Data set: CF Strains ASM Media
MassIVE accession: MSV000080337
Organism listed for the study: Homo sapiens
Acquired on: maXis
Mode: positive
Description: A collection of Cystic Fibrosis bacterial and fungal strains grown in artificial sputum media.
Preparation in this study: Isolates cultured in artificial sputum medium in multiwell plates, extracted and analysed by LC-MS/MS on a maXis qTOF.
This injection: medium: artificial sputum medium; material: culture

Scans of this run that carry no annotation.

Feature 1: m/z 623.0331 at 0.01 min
623.028,999
540.009,604
477.990,414
478.993,217
475.991,193
393.969,190
290.926,164
413.977,158
494.003,152
415.981,138

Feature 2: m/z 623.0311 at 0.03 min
540.005,999
623.030,967
415.972,532
455.988,462
413.981,455
477.986,326
478.039,324
352.029,249
620.909,245
558.017,236

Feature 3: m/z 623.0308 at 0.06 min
623.033,999
540.006,729
477.990,302
331.951,194
558.009,187
475.998,172
559.016,146
208.962,110
415.970,108
253.008,105

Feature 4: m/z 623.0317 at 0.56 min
623.029,999
540.006,874
558.011,835
477.988,458
393.970,403
455.993,323
269.938,299
559.015,273
309.954,252
475.990,234

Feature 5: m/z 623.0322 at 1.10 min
623.030,999
540.002,852
455.991,478
477.989,390
558.017,355
413.973,299
393.969,257
252.983,222
371.974,214
394.977,200

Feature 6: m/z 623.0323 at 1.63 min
540.006,999
623.033,684
475.994,358
477.993,349
558.014,339
478.977,272
415.969,268
393.967,233
395.967,186
264.972,176

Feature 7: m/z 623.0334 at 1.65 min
623.029,999
540.005,830
558.014,463
477.987,333
455.989,287
413.980,227
393.969,221
415.972,221
351.965,180
475.992,178

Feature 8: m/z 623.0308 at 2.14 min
623.031,999
540.008,683
558.016,473
475.997,369
455.985,308
477.991,296
457.991,283
520.011,260
413.976,243
331.957,240

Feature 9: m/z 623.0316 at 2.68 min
623.034,999
540.006,872
475.998,484
558.019,457
393.962,395
413.974,382
455.998,331
477.987,286
175.982,262
91.058,245

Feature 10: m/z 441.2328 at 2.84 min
233.071,999
229.170,173
193.092,144
246.175,144
236.079,142
287.203,139
120.084,137
248.160,137
322.121,135
376.199,135

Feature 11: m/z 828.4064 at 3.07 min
488.201,999
259.094,236
489.200,198
471.168,141
529.141,141
230.058,137
477.176,135
489.095,129
415.164,127
751.181,122

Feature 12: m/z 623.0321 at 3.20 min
623.036,999
540.003,531
213.156,402
477.987,322
457.970,267
558.004,267
178.072,206
164.930,189
269.137,184
185.092,176

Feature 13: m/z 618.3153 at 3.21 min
227.104,999
342.167,872
215.145,840
540.011,740
199.109,654
476.001,522
558.018,459
228.107,427
478.975,404
136.075,377

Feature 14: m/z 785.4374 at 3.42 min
359.156,999
559.265,217
212.097,147
120.086,140
155.085,127
263.131,121
231.036,118
313.277,116
336.152,116
310.255,114

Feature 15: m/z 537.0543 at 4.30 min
313.980,999
206.072,441
315.977,301
314.985,138
207.078,96
309.997,96
278.005,91
295.965,88
331.993,88
315.852,86

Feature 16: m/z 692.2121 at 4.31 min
252.062,999
246.062,950
206.068,464
247.065,457
355.096,245
243.054,214
253.065,181
299.055,170
86.098,163
266.966,160

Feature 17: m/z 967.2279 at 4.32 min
521.078,999
523.077,373
316.016,366
522.084,306
298.006,164
317.018,137
334.028,127
246.062,104
318.014,79
503.118,74

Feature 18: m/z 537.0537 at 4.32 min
313.978,999
206.073,472
315.978,432
207.076,214
314.986,193
295.966,171
316.198,146
327.664,133
261.161,128
331.986,126

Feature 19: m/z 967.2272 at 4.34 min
521.081,999
523.079,380
522.082,321
316.016,304
298.005,161
524.079,117
503.110,94
318.017,87
317.013,65
334.027,65

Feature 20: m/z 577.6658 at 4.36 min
252.060,999
243.054,414
206.070,217
355.094,212
261.060,175
280.035,127
357.138,126
132.986,123
519.278,109
246.059,105

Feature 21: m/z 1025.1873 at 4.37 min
355.965,999
246.065,621
357.963,522
356.963,188
247.063,176
485.877,169
360.006,167
583.081,164
580.040,150
358.961,136

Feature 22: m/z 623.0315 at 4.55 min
540.006,999
623.035,918
477.995,628
281.058,358
541.049,344
478.993,321
269.972,260
351.969,253
289.951,250
475.993,240

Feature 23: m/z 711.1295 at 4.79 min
225.066,999
384.049,525
226.068,474
281.023,419
273.053,415
207.055,283
255.045,283
219.024,257
299.033,239
487.071,237

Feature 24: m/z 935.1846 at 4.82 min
505.083,999
487.073,447
317.044,300
507.090,155
479.098,147
436.118,123
263.012,119
443.074,117
480.102,114
506.089,110

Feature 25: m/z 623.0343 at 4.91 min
623.029,999
477.990,371
540.012,366
541.012,280
558.004,230
281.052,220
455.996,199
620.389,199
248.981,196
98.988,188

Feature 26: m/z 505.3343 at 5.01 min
505.332,999
247.108,189
352.872,159
149.060,152
413.925,152
255.036,145
298.812,138
239.045,131
428.974,128
248.053,126

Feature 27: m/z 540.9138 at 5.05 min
381.031,999
352.949,817
354.945,813
379.035,644
540.914,481
153.000,400
538.911,364
210.069,329
202.949,308
353.947,308

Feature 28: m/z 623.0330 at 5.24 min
540.003,999
623.035,899
477.991,438
413.971,374
558.021,352
331.948,323
475.992,316
541.007,298
117.075,295
192.985,288

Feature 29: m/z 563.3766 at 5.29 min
563.376,999
296.285,144
214.778,130
162.061,115
476.043,113
393.201,111
250.180,109
338.277,109
81.073,107
325.035,107

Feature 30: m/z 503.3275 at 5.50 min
244.170,999
260.164,468
261.169,191
245.173,145
249.025,73
175.029,67
144.055,64
119.051,63
162.052,62
172.078,60

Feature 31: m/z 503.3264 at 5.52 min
244.169,999
260.165,678
261.171,210
245.177,167
242.162,119
260.262,105
501.326,83
244.216,70
407.203,70
99.081,69

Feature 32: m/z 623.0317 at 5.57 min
621.419,999
623.034,892
540.005,816
331.955,390
477.991,376
558.024,286
289.113,227
455.992,222
393.971,202
457.983,196

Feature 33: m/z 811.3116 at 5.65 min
425.137,999
426.142,296
427.134,169
409.165,112
700.347,34
426.200,30
426.894,29
147.060,29
210.898,29
326.916,29

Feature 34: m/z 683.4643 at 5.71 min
297.290,999
280.264,302
298.296,231
409.163,120
447.184,73
184.995,72
188.079,59
393.272,59
622.028,59
295.273,56

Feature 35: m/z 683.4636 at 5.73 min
297.290,999
280.266,428
298.294,309
409.161,290
297.158,152
299.287,143
281.261,127
319.287,110
296.271,103
280.339,99

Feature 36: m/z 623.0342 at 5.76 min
623.031,999
540.007,550
409.159,497
398.453,223
455.991,214
393.974,172
475.993,172
297.288,169
279.743,165
558.014,165

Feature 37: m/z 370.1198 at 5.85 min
209.072,999
197.074,400
174.057,353
162.057,334
210.075,181
202.104,178
91.055,122
108.986,120
209.107,118
47.053,115

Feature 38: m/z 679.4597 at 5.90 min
679.460,999
297.289,108
437.193,102
274.175,98
424.097,98
145.010,96
117.091,92
159.136,91
265.267,91
389.014,88

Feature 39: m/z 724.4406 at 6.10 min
437.196,999
438.197,229
311.303,141
439.204,65
312.311,58
294.282,55
309.292,33
313.355,31
437.275,29
379.175,27

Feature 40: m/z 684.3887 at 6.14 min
270.186,999
437.195,179
268.168,146
271.193,129
272.195,77
438.198,65
269.172,58
117.045,52
268.212,49
151.010,47

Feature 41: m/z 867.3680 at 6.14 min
453.166,999
454.168,373
455.174,151
437.194,81
133.969,74
529.149,74
151.008,71
438.198,69
439.210,68
311.132,67

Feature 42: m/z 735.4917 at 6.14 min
437.193,999
438.195,354
323.305,235
175.137,119
306.276,97
321.237,88
313.158,85
117.090,84
322.246,84
441.055,82

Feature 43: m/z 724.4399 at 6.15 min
437.192,999
438.197,340
311.303,158
295.280,147
427.132,147
296.326,127
300.309,125
304.883,123
312.309,123
135.119,117

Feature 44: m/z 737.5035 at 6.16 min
437.196,999
737.503,455
323.306,327
324.310,260
438.197,230
299.308,134
434.398,92
438.421,82
169.015,80
437.261,78

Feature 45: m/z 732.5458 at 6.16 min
437.195,999
233.171,217
438.199,205
653.009,183
323.303,158
117.091,142
732.548,136
101.987,130
176.143,120
89.063,118

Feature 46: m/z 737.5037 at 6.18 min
437.194,999
737.507,628
323.309,399
438.198,351
437.070,113
207.053,108
513.010,108
644.011,108
324.309,98
306.273,92

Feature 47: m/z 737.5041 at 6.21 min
437.193,999
737.503,795
323.305,272
438.197,254
97.102,157
176.140,157
474.301,153
440.195,134
89.111,130
117.090,130

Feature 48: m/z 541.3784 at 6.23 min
272.201,999
270.186,996
271.189,175
273.204,149
274.205,16
357.189,15
218.763,15
268.817,14
273.082,13
70.999,13

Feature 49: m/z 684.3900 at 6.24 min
270.185,999
272.203,845
273.203,367
271.188,138
391.194,93
288.917,82
313.060,82
539.026,78
295.188,77
270.139,76

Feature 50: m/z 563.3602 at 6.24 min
294.182,999
292.166,315
295.188,150
390.274,129
474.332,125
290.209,123
561.374,121
357.141,119
354.229,116
140.072,110

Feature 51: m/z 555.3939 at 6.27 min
272.200,999
284.204,503
288.197,483
270.186,266
289.198,193
285.205,176
273.202,118
271.187,117
172.078,114
495.119,82

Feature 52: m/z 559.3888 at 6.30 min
288.196,999
272.202,960
270.186,198
289.201,188
273.203,143
274.210,137
288.253,90
290.203,82
279.205,77
145.018,69

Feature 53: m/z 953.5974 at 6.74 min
339.290,999
476.276,767
480.310,211
189.148,193
340.286,189
171.137,178
433.232,162
496.337,138
331.246,132
125.097,117

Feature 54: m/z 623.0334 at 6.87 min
327.338,999
623.026,977
540.007,703
475.993,337
541.005,318
393.973,311
371.192,293
400.328,293
354.200,282
329.964,278

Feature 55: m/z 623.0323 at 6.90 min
327.339,999
540.008,447
623.031,403
558.019,338
328.336,272
310.311,224
455.991,214
372.961,188
393.977,174
311.313,129

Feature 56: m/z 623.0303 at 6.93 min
327.338,999
623.028,732
328.340,472
540.007,458
558.007,360
319.222,237
475.995,205
477.986,173
310.313,169
205.101,155

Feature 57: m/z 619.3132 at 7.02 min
619.316,999
540.006,944
475.985,598
499.379,472
477.984,457
348.206,442
319.228,422
541.009,412
558.181,387
93.071,371

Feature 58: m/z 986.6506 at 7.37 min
482.324,999
341.303,436
483.326,381
464.314,240
342.308,160
465.315,98
484.332,65
421.274,51
478.275,50
216.062,48

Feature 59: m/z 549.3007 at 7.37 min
379.170,999
380.173,330
233.114,239
547.342,198
184.075,180
149.017,162
114.098,146
242.301,135
147.086,125
180.056,125

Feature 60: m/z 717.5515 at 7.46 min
171.137,999
153.128,458
184.073,430
577.510,310
189.148,211
154.130,193
135.115,162
111.120,144
136.122,120
342.270,120

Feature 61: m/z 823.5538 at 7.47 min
527.319,999
528.323,298
529.326,153
357.187,63
543.286,43
527.414,40
381.264,35
348.829,29
319.222,28
527.256,24

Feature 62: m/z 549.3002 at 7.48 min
379.169,999
380.171,224
233.113,186
215.103,112
104.993,93
171.145,84
242.282,77
209.241,76
217.124,75
268.143,67

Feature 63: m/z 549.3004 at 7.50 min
379.171,999
233.110,155
380.176,127
351.146,103
104.993,92
549.304,90
202.132,71
104.107,65
184.071,60
201.245,59

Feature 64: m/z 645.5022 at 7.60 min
345.239,999
319.220,196
346.241,180
343.214,103
347.249,93
106.053,68
272.198,68
242.215,67
349.104,66
213.225,65

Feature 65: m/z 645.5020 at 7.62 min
345.237,999
346.241,336
341.208,145
323.255,123
343.240,114
182.105,110
319.224,106
348.232,106
461.236,96
639.491,94

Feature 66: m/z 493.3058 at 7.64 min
338.165,999
198.077,377
193.082,266
169.046,206
337.155,193
320.166,182
332.352,173
117.060,164
404.220,153
339.163,146

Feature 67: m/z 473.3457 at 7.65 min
473.347,999
268.303,112
339.219,110
142.947,105
321.209,98
471.246,98
181.034,93
345.243,90
219.065,87
281.002,87

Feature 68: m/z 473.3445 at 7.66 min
473.343,999
123.082,116
195.073,107
260.164,105
89.061,101
193.046,93
229.149,90
327.211,80
339.174,80
362.240,80

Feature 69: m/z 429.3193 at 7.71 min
429.317,999
99.025,101
199.049,89
240.199,79
183.804,75
312.290,74
399.184,72
356.324,71
410.300,71
310.126,68

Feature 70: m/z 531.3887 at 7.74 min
531.385,999
172.141,157
135.119,153
223.125,153
171.101,150
414.276,145
321.019,143
366.306,143
349.174,136
244.130,134

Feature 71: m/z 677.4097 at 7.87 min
376.245,999
381.260,613
377.247,340
677.407,340
378.262,154
169.048,151
377.318,145
212.135,134
203.076,132
448.075,127

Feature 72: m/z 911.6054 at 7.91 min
553.335,999
554.340,396
553.395,132
407.276,109
555.339,97
554.407,82
301.154,80
171.138,78
478.353,78
651.617,78

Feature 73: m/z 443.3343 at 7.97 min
443.334,999
283.262,135
119.082,118
217.098,75
385.361,71
95.083,65
144.083,64
184.946,61
202.100,58
221.188,56

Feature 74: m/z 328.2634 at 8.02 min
328.263,999
159.069,296
184.070,174
326.250,164
186.222,142
186.087,139
173.083,137
326.376,137
181.888,111
119.090,102

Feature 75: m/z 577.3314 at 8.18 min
379.170,999
380.176,217
407.203,211
104.993,170
577.336,168
149.018,142
575.416,110
233.115,82
262.142,72
380.243,68

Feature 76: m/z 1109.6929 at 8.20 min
577.331,999
578.331,190
579.340,177
567.347,67
379.166,60
636.302,60
373.205,53
393.217,49
509.876,48
576.351,48

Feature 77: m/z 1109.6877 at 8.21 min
577.332,999
578.334,381
407.205,105
571.312,105
380.158,103
547.482,99
569.243,99
574.300,99
316.749,97
579.432,97

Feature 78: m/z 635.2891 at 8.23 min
379.171,999
633.459,272
519.254,220
380.175,212
184.073,210
397.142,172
577.324,154
622.281,139
159.061,133
260.157,129

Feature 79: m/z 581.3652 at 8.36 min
581.365,999
436.314,445
357.191,361
265.184,325
411.237,313
211.096,272
435.312,270
293.173,202
211.131,200
247.165,173

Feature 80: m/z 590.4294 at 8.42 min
108.089,999
590.434,968
175.146,589
183.061,528
117.094,515
353.261,496
256.938,478
588.418,434
264.271,372
158.120,366

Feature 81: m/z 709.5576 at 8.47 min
353.267,999
379.280,894
354.269,249
380.286,241
184.074,94
706.412,94
284.343,70
421.326,62
349.216,58
291.059,57

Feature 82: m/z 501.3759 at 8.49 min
501.375,999
125.093,179
109.038,172
109.105,163
388.250,149
221.188,135
250.174,135
149.067,128
196.912,126
197.082,123

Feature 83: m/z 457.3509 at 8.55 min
457.350,999
438.335,113
277.221,110
135.092,105
165.020,93
189.162,93
285.182,91
117.071,88
222.241,79
339.287,78

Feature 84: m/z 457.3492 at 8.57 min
457.348,999
453.731,193
114.089,172
379.065,131
139.083,129
339.070,122
217.150,110
233.171,110
285.222,110
135.082,105

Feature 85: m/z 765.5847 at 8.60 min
409.291,999
410.294,320
184.074,286
185.080,116
379.283,85
380.272,79
436.302,67
762.593,67
625.504,65
406.332,63

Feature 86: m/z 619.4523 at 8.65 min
117.092,999
540.022,480
137.109,445
264.269,375
309.222,360
175.134,355
108.085,340
577.028,335
319.270,325
591.578,320

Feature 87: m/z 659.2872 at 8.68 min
659.287,999
528.291,136
551.328,107
391.257,99
583.243,99
639.325,89
391.164,88
473.034,85
657.365,85
631.793,84

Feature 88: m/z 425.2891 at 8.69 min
425.290,999
97.104,190
326.311,174
159.119,159
423.272,159
315.128,156
195.120,145
160.126,143
362.304,137
407.303,124

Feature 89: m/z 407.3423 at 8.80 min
407.341,999
264.267,241
184.074,137
182.083,124
188.125,120
359.162,117
168.996,115
308.221,115
120.080,112
265.272,112

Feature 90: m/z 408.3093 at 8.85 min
184.076,999
250.178,764
195.092,697
264.270,610
266.169,461
182.101,405
172.793,359
205.198,359
206.152,359
408.307,323

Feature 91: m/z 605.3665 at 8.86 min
407.202,999
603.445,332
261.147,157
603.408,151
605.365,143
379.171,140
423.384,124
436.241,122
522.395,115
408.212,114

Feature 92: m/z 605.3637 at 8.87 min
407.202,999
379.171,333
408.204,281
435.230,250
203.094,189
86.099,166
423.384,166
521.396,164
603.433,164
95.087,162

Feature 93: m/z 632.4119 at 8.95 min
632.413,999
572.390,414
301.215,324
630.441,217
336.305,155
461.277,145
242.292,143
629.366,143
268.267,137
369.199,137

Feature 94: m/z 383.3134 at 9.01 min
383.310,999
186.097,281
172.077,222
84.024,129
135.119,106
291.731,105
123.095,102
239.189,102
161.060,97
143.104,95

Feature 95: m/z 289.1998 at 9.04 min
175.064,999
147.069,361
289.199,349
188.070,339
189.077,108
176.064,94
202.086,94
172.848,89
109.105,82
119.071,73

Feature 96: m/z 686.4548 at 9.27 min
445.184,999
279.123,626
184.070,329
446.190,262
280.130,237
335.182,235
549.482,191
219.176,165
501.248,161
260.170,131

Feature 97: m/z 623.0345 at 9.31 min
623.032,999
260.163,714
282.278,506
185.168,357
591.510,339
604.601,330
620.375,280
478.310,267
280.149,262
365.191,262

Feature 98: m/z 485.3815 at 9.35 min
485.382,999
249.093,150
165.127,132
201.011,124
326.194,116
457.316,110
483.337,102
375.255,100
317.064,96
139.055,90

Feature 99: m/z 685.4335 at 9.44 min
685.436,999
184.070,203
157.120,172
203.130,165
386.280,157
319.233,153
341.189,150
553.333,150
195.072,145
338.119,145

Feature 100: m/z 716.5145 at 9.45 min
184.073,999
577.521,423
575.498,210
578.525,160
175.134,134
215.140,91
117.091,87
186.123,74
716.508,69
216.146,64

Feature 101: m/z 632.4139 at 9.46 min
632.411,999
293.171,500
572.389,442
308.148,356
460.258,327
266.139,272
520.277,209
211.093,205
280.155,199
87.049,170

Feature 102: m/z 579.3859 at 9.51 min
577.368,999
579.384,852
577.524,317
282.277,207
198.060,151
139.151,149
442.221,142
98.104,140
546.519,135
577.119,130

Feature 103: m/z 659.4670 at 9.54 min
659.474,999
551.323,222
521.450,148
495.264,135
502.498,128
104.073,122
267.100,115
298.970,112
314.317,109
503.393,109

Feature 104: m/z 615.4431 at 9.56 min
615.442,999
87.043,144
280.096,137
285.258,130
528.400,130
256.184,126
356.091,118
210.013,111
448.303,111
575.883,111

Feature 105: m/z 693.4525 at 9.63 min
693.453,999
691.513,722
505.351,137
437.218,109
550.485,109
211.091,100
506.351,87
189.167,73
409.263,67
292.296,66

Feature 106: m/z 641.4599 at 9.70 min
280.155,999
477.320,796
478.327,520
234.148,388
298.162,325
260.161,249
317.189,249
472.273,242
205.170,239
260.128,239

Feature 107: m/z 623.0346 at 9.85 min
540.011,999
623.030,888
264.270,732
558.011,480
477.983,473
211.086,450
263.189,351
510.317,347
413.271,336
230.140,328

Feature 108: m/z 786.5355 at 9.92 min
184.074,999
786.539,305
784.569,199
184.099,167
215.145,167
233.178,153
117.095,118
413.258,107
607.376,107
115.081,102

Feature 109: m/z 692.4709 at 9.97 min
692.465,999
689.516,443
690.523,340
632.442,310
203.127,220
498.341,201
551.505,195
550.504,183
365.143,172
520.324,158

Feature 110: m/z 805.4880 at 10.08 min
415.175,999
471.240,922
527.300,733
563.233,349
528.308,299
619.283,280
472.240,270
675.352,226
233.172,220
416.181,196

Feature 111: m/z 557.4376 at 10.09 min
557.441,999
304.020,121
555.422,120
264.267,98
137.132,94
288.201,92
363.178,92
135.115,90
300.198,90
177.110,87

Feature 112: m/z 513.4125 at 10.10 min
513.412,999
283.260,60
97.067,31
256.262,30
270.248,29
411.284,28
217.810,26
269.306,26
302.818,26
356.823,26

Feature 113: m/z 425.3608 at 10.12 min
425.360,999
68.931,38
201.155,34
184.077,33
315.188,32
109.105,31
132.104,31
173.135,31
339.316,31
109.067,29

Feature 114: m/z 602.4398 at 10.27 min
602.437,999
490.315,412
600.426,412
225.075,194
488.296,126
493.278,121
491.320,115
489.309,108
378.189,96
189.058,92

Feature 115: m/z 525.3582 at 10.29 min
313.176,999
522.596,791
285.146,597
523.603,277
525.362,233
120.932,183
314.186,171
283.188,169
495.233,165
109.075,153

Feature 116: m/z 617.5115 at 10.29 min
617.518,999
615.579,763
215.166,537
117.101,483
540.002,451
365.245,446
558.025,440
213.113,387
156.067,381
262.184,365

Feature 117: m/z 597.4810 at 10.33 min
488.301,999
264.123,942
262.111,447
265.131,409
489.308,376
190.122,314
281.131,303
282.131,300
280.119,284
236.131,249

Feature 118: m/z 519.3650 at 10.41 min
519.362,999
407.242,450
307.107,429
251.050,331
363.172,303
516.381,212
270.313,207
134.068,158
166.086,142
192.096,140
